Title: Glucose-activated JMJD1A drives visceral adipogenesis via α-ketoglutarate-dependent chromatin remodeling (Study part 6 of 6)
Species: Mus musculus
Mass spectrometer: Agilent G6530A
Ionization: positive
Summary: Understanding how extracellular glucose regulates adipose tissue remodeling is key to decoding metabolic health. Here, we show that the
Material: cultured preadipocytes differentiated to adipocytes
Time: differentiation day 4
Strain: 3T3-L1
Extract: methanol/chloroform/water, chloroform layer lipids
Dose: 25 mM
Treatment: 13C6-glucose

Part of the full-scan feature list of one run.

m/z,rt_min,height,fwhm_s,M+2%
792.711,15.08,3.7e5,5,7
754.693,15.15,1.4e3,6,10
818.730,15.16,4.2e5,6,8
823.679,15.16,9.4e2,6,-
846.744,15.17,2.5e3,7,-
845.734,15.17,2.1e3,7,-
532.545,15.20,1.1e3,6,-
780.707,15.24,3.2e4,5,6
868.739,15.26,9.9e2,7,18
806.725,15.30,1.3e5,5,7
844.736,15.31,2.7e3,9,-
187.128,15.34,1.2e3,161,-
174.158,15.36,1.1e3,18,-
171.150,15.37,1.8e3,11,-
832.743,15.39,2.5e4,5,10
768.711,15.39,2.1e4,5,8
794.726,15.47,3.4e5,6,6
820.747,15.56,7.5e5,7,10
825.694,15.56,1.1e3,8,16
894.754,15.59,1.4e3,6,-
782.720,15.64,5.6e3,7,12
252.188,15.64,9.3e2,80,-
846.759,15.65,2.1e5,6,9
874.775,15.65,1.1e3,9,-
870.751,15.68,1.4e3,8,-
400.284,15.69,1.8e3,10,-
808.743,15.73,1.1e5,6,6
171.147,15.75,1.9e3,26,-
896.768,15.75,1.4e3,7,-
174.161,15.78,1.3e3,314,-
252.187,15.78,9.5e2,36,-
873.770,15.80,1.3e3,13,-
834.760,15.81,7.2e4,6,8
872.768,15.88,2.1e3,11,-
862.775,15.88,1.0e3,13,-
796.740,15.91,8.5e4,5,6
860.771,15.91,5.4e3,7,-
171.150,15.91,1.9e3,6,-
195.122,15.96,9.8e2,74,-
130.160,15.97,1.0e3,34,-
822.761,16.00,5.5e5,7,8
827.710,16.00,9.8e2,7,-
171.147,16.01,1.7e3,9,-
848.777,16.10,4.1e5,7,9
877.795,16.14,1.1e3,13,-
171.147,16.16,1.9e3,3,-
874.791,16.20,4.9e4,7,11
810.752,16.21,1.2e4,7,10
898.785,16.22,1.7e3,8,-
364.356,16.30,1.7e3,408,-
187.125,16.30,1.1e3,13,-
836.770,16.31,3.6e4,6,8
171.148,16.37,2.0e3,17,-
862.788,16.40,1.1e4,7,13
312.325,16.40,1.1e3,324,-
806.757,16.43,1.0e3,9,-
900.797,16.44,9.7e2,15,-
171.148,16.48,2.0e3,35,-
888.800,16.50,1.2e3,7,-
824.774,16.52,1.1e5,7,6
850.792,16.63,2.3e5,7,7
174.127,16.63,8.8e2,279,-
853.057,16.64,1.3e3,726,-
876.807,16.73,9.5e4,7,9
902.816,16.83,8.2e3,8,20
838.787,16.87,2.1e3,8,17
366.372,16.91,8.8e2,74,-
864.799,16.96,2.5e3,9,-
537.522,16.97,8.6e2,13,13
808.773,17.00,1.3e3,9,-
535.506,17.02,1.1e3,13,-
834.787,17.10,1.2e3,9,32
414.302,17.11,9.4e2,65,-
852.799,17.25,8.2e3,7,11
369.351,17.31,3.2e3,16,6
414.301,17.32,8.6e2,27,-
878.814,17.35,1.4e4,7,10
853.058,17.42,1.2e3,48,-
904.831,17.45,4.3e3,9,-
905.836,17.48,2.2e3,9,12
372.258,17.55,1.2e3,4,-
366.373,17.57,8.3e2,15,-
312.325,17.58,1.1e3,94,-
537.523,17.70,2.2e3,11,-
837.808,17.75,8.4e2,11,-
563.539,17.78,1.5e3,12,-
836.801,17.80,1.5e3,9,-
862.819,17.89,1.0e3,10,28
906.844,18.19,8.2e2,12,-
370.354,18.29,1.9e3,16,-
369.351,18.32,6.7e3,16,-
174.160,18.32,1.3e3,51,-
252.187,18.38,9.2e2,149,-
171.148,18.48,2.0e3,50,-
174.159,18.58,1.1e3,13,-
580.638,18.79,8.5e2,9,-
252.187,19.00,8.7e2,40,-
312.325,19.06,1.0e3,37,-
